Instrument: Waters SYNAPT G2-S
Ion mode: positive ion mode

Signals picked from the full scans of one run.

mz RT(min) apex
237.136 1.20 6.1e2
289.034 1.20 5.9e2
315.139 1.20 5.9e2
350.083 1.20 5.8e2
106.065 1.20 5.7e2
262.107 1.20 5.6e2
399.103 1.20 5.6e2
383.130 1.20 5.4e2
230.101 1.20 5.3e2
182.080 1.21 2.8e3
329.192 1.21 2.5e3
372.237 1.21 2.0e3
250.024 1.21 1.9e3
371.072 1.21 1.9e3
325.088 1.21 1.8e3
343.115 1.21 1.8e3
355.099 1.21 1.7e3
327.140 1.21 1.6e3
429.187 1.21 1.6e3
345.167 1.21 1.5e3
267.134 1.21 1.3e3
260.125 1.21 1.3e3
265.079 1.21 1.3e3
255.133 1.21 1.1e3
411.198 1.21 1.1e3
357.150 1.21 8.5e2
403.065 1.21 8.5e2
321.167 1.21 7.5e2
397.125 1.21 7.4e2
316.091 1.21 7.3e2
314.039 1.21 6.9e2
324.005 1.21 6.8e2
426.159 1.21 6.5e2
347.100 1.21 6.4e2
309.165 1.21 5.8e2
265.112 1.21 5.7e2
440.132 1.21 5.7e2
330.014 1.21 5.4e2
265.063 1.21 4.9e2
268.058 1.21 4.9e2
265.117 1.23 1.0e3
339.104 1.23 9.7e2
275.126 1.23 8.8e2
371.146 1.23 8.2e2
339.084 1.23 8.1e2
377.043 1.23 7.7e2
120.055 1.25 1.7e3
427.171 1.25 1.4e3
373.124 1.25 1.0e3
227.101 1.25 1.0e3
326.195 1.25 9.4e2
355.075 1.25 8.0e2
190.133 1.25 7.6e2
373.056 1.25 7.2e2
309.109 1.27 1.8e3
172.040 1.27 1.7e3
228.123 1.27 1.1e3
225.121 1.27 1.1e3
156.083 1.27 9.7e2
298.146 1.27 8.8e2
198.075 1.27 8.4e2
295.114 1.27 8.3e2
355.171 1.27 8.3e2
365.156 1.27 7.4e2
357.081 1.27 7.2e2
294.137 1.27 7.0e2
275.123 1.27 6.7e2
187.123 1.27 6.5e2
178.105 1.27 6.4e2
443.150 1.27 6.1e2
231.112 1.27 5.2e2
311.109 1.27 5.1e2
272.091 1.28 1.0e3
134.071 1.30 1.1e3
367.078 1.32 1.6e3
351.104 1.32 1.1e3
381.129 1.32 8.2e2
293.135 1.33 2.5e3
251.150 1.33 1.6e3
243.066 1.33 9.8e2
285.134 1.33 6.7e2
341.062 1.35 8.4e2
154.086 1.35 5.8e2
172.133 1.35 5.4e2
435.091 1.35 5.0e2
226.068 1.38 1.6e3
267.077 1.38 1.5e3
283.051 1.38 1.4e3
300.083 1.38 1.2e3
331.077 1.38 1.1e3
155.117 1.38 9.7e2
315.104 1.38 8.6e2
366.057 1.38 8.2e2
337.141 1.38 6.1e2
170.092 1.40 1.5e3
373.181 1.40 7.4e2
365.096 1.40 7.3e2
211.144 1.40 5.7e2
375.125 1.40 5.0e2
323.055 1.40 4.9e2
121.064 1.41 2.7e3
301.950 1.41 7.5e2
389.156 1.41 6.4e2
185.100 1.41 6.4e2
286.108 1.41 5.3e2
281.091 1.43 9.9e2
358.146 1.43 9.8e2
455.075 1.43 9.6e2
359.166 1.43 6.8e2
234.084 1.43 6.6e2
272.111 1.43 6.1e2
290.135 1.43 5.6e2
246.022 1.45 2.6e3
283.978 1.45 1.8e3
374.120 1.45 1.7e3
284.109 1.45 1.7e3
280.094 1.45 1.5e3
455.069 1.45 1.4e3
249.069 1.45 9.8e2
239.102 1.45 9.0e2
148.075 1.45 8.9e2
269.993 1.45 7.1e2
359.126 1.45 7.0e2
246.110 1.45 6.8e2
345.092 1.45 6.2e2
127.123 1.45 6.1e2
322.128 1.45 6.0e2
284.148 1.45 5.8e2
265.062 1.45 5.7e2
254.018 1.45 5.3e2
354.985 1.45 5.2e2
121.076 1.45 5.0e2
285.976 1.45 4.8e2
212.164 1.47 2.1e3
425.155 1.47 2.0e3
195.076 1.47 1.6e3
248.103 1.47 1.5e3
287.145 1.47 1.4e3
180.087 1.47 1.3e3
295.151 1.47 1.1e3
200.106 1.47 1.1e3
204.122 1.47 1.1e3
297.167 1.47 1.1e3
237.134 1.47 1.1e3
158.117 1.47 1.0e3
273.093 1.47 9.0e2
151.122 1.47 8.7e2
251.102 1.47 8.6e2
268.004 1.47 8.1e2
370.959 1.47 8.0e2
323.109 1.47 7.4e2
317.098 1.47 6.8e2
242.138 1.47 6.8e2
211.131 1.47 6.7e2
289.068 1.47 6.3e2
249.109 1.47 6.3e2
306.131 1.47 6.0e2
322.105 1.47 5.8e2
330.111 1.47 5.6e2
286.088 1.47 5.6e2
128.081 1.47 5.2e2
352.079 1.47 5.2e2
186.112 1.47 5.0e2
230.092 1.48 2.2e3
417.116 1.48 2.1e3
270.076 1.48 2.0e3
163.122 1.48 2.0e3
137.060 1.48 1.8e3
208.096 1.48 1.5e3
210.075 1.48 1.5e3
173.092 1.48 1.4e3
329.155 1.48 1.3e3
163.075 1.48 1.2e3
301.125 1.48 1.1e3
211.107 1.48 1.0e3
216.063 1.48 9.6e2
224.128 1.48 8.7e2
243.097 1.48 8.6e2
283.124 1.48 8.1e2
832.233 1.48 7.8e2
161.071 1.48 7.6e2
439.171 1.48 7.4e2
186.087 1.48 7.3e2
205.099 1.48 7.3e2
286.050 1.48 7.1e2
199.109 1.48 6.4e2
148.096 1.48 6.3e2
229.118 1.48 6.2e2
151.112 1.48 5.9e2
256.117 1.48 5.7e2
133.076 1.48 5.5e2
216.135 1.48 5.4e2
348.152 1.48 5.3e2
207.148 1.48 5.3e2
227.140 1.48 5.1e2
138.020 1.48 5.1e2
291.120 1.48 5.0e2
235.106 1.48 5.0e2
186.123 1.48 5.0e2
122.024 1.50 2.6e3
166.086 1.50 1.5e3
119.035 1.50 1.2e3
397.146 1.50 1.2e3
270.094 1.50 1.1e3
207.114 1.50 1.1e3
283.074 1.50 1.1e3
265.113 1.50 1.0e3
209.128 1.50 1.0e3
262.109 1.50 9.9e2
412.142 1.50 9.5e2
299.159 1.50 8.9e2
237.149 1.50 8.9e2
245.127 1.50 8.4e2
126.066 1.50 7.9e2
213.105 1.50 7.8e2
313.134 1.50 7.6e2
226.180 1.50 7.3e2
216.102 1.50 7.0e2
109.076 1.50 6.9e2
193.121 1.50 6.8e2
148.112 1.50 6.6e2
423.197 1.50 6.3e2
152.034 1.50 6.2e2
168.078 1.50 6.2e2
180.066 1.50 6.1e2
208.108 1.50 6.0e2
140.034 1.50 5.9e2
124.086 1.50 5.8e2
373.241 1.50 5.7e2
134.027 1.50 5.7e2
416.262 1.50 5.5e2
551.629 1.50 5.4e2
285.334 1.50 5.0e2
254.138 1.50 5.0e2
316.120 1.50 4.9e2
144.101 1.50 4.8e2
133.043 1.52 2.5e3
486.501 1.52 2.2e3
132.102 1.52 2.2e3
244.117 1.52 1.7e3
112.075 1.52 1.5e3
197.103 1.52 1.5e3
212.128 1.52 1.1e3
308.085 1.52 1.1e3
219.114 1.52 1.1e3
208.132 1.52 9.7e2
410.181 1.52 8.5e2
228.100 1.52 8.3e2
208.169 1.52 8.0e2
200.091 1.52 7.8e2
215.102 1.52 7.8e2
195.100 1.52 7.8e2
835.236 1.52 7.6e2
189.127 1.52 7.2e2
170.045 1.52 7.1e2
143.073 1.52 6.9e2
613.179 1.52 6.8e2
138.091 1.52 6.8e2
272.093 1.52 6.7e2
537.165 1.52 5.9e2
191.106 1.52 5.7e2
135.080 1.52 5.5e2
179.070 1.52 5.5e2
278.103 1.52 5.4e2
329.044 1.52 5.3e2
269.149 1.52 5.0e2
194.128 1.52 4.9e2
147.091 1.53 2.8e3
257.113 1.53 2.7e3
240.268 1.53 2.1e3
190.086 1.53 1.8e3
248.125 1.53 1.6e3
138.054 1.53 1.3e3
435.127 1.53 1.2e3
200.164 1.53 1.0e3
149.096 1.53 9.2e2
131.088 1.53 8.8e2
180.138 1.53 8.0e2
178.122 1.53 8.0e2
152.081 1.53 7.4e2
238.106 1.53 7.3e2
235.132 1.53 6.9e2
219.138 1.53 6.8e2
194.153 1.53 6.4e2
240.159 1.53 6.3e2
135.055 1.53 6.3e2
538.162 1.53 6.1e2
475.085 1.53 6.0e2
176.070 1.53 5.4e2
364.137 1.53 5.0e2
107.085 1.53 5.0e2
160.076 1.53 4.8e2
226.143 1.55 2.1e3
473.083 1.55 1.9e3
248.148 1.55 1.8e3
143.081 1.55 1.4e3
156.102 1.55 1.3e3
550.625 1.55 1.2e3
154.060 1.55 1.1e3
172.096 1.55 9.8e2
109.101 1.55 9.5e2
457.109 1.55 9.0e2
283.103 1.55 7.9e2
188.128 1.55 7.6e2
279.093 1.55 7.3e2
248.100 1.55 6.8e2
124.039 1.55 6.7e2
310.146 1.55 6.5e2
388.392 1.55 6.1e2
284.094 1.55 5.8e2
195.112 1.55 5.7e2
205.133 1.55 5.2e2
150.066 1.55 4.9e2
255.131 1.55 4.9e2
284.331 1.57 1.6e3
170.117 1.57 1.4e3
268.299 1.57 1.4e3
459.474 1.57 1.4e3
229.154 1.57 7.8e2
281.051 1.57 6.3e2
195.148 1.57 5.8e2
360.147 1.57 5.5e2
123.116 1.57 4.9e2
149.059 1.59 1.2e3
761.219 1.59 9.4e2
305.302 1.59 8.6e2
212.129 1.59 8.2e2
146.117 1.59 7.8e2
246.049 1.59 6.9e2
230.077 1.60 6.3e2
262.023 1.60 5.9e2
152.107 1.62 1.8e3
191.118 1.62 6.6e2
137.107 1.65 1.6e3
362.368 1.65 1.6e3
612.180 1.65 1.5e3
106.028 1.65 1.0e3
513.039 1.65 4.8e2
495.064 1.70 1.5e3
131.068 1.70 7.6e2
228.128 1.70 6.5e2
232.153 1.70 5.5e2
210.086 1.72 5.9e2
184.133 1.73 1.0e3
126.091 1.73 7.9e2
137.064 1.75 8.2e2
229.064 1.75 7.0e2
159.091 1.77 1.6e3
511.038 1.77 1.3e3
164.106 1.77 7.2e2
122.047 1.79 9.0e2
119.060 1.79 8.8e2
210.185 1.80 1.7e3
193.133 1.80 1.5e3
180.149 1.80 1.2e3
178.133 1.80 1.2e3
152.022 1.80 1.0e3
289.046 1.80 7.9e2
181.133 1.82 1.5e3
203.117 1.82 4.9e2
151.076 1.84 9.2e2
208.063 1.84 7.0e2
246.045 1.84 5.7e2
136.048 1.85 1.7e3
121.076 1.85 8.3e2
309.003 1.87 6.1e2
141.102 1.89 7.9e2
384.274 1.92 6.0e2
116.070 1.92 5.7e2
139.123 1.93 1.2e3
297.122 1.93 6.5e2
511.041 1.93 5.8e2
293.029 1.93 5.6e2
245.094 1.93 5.1e2
520.339 1.95 1.8e3
128.107 1.95 1.5e3
188.073 1.95 1.5e3
146.117 1.95 1.4e3
154.098 1.95 1.0e3
224.017 1.95 6.3e2
124.075 1.97 2.0e3
206.045 1.97 1.9e3
148.076 1.97 9.9e2
392.189 1.97 6.1e2
445.110 1.97 5.4e2
496.338 1.99 1.5e3
143.089 1.99 7.2e2
115.062 2.02 9.1e2
115.086 2.02 5.6e2
121.065 2.04 1.3e3
100.112 2.05 6.2e2
426.090 2.05 4.9e2
167.118 2.07 2.1e3
128.082 2.07 1.1e3
495.044 2.07 7.8e2
279.133 2.07 6.0e2
129.102 2.09 1.4e3
479.070 2.09 8.6e2
279.095 2.09 6.7e2
244.154 2.09 6.3e2
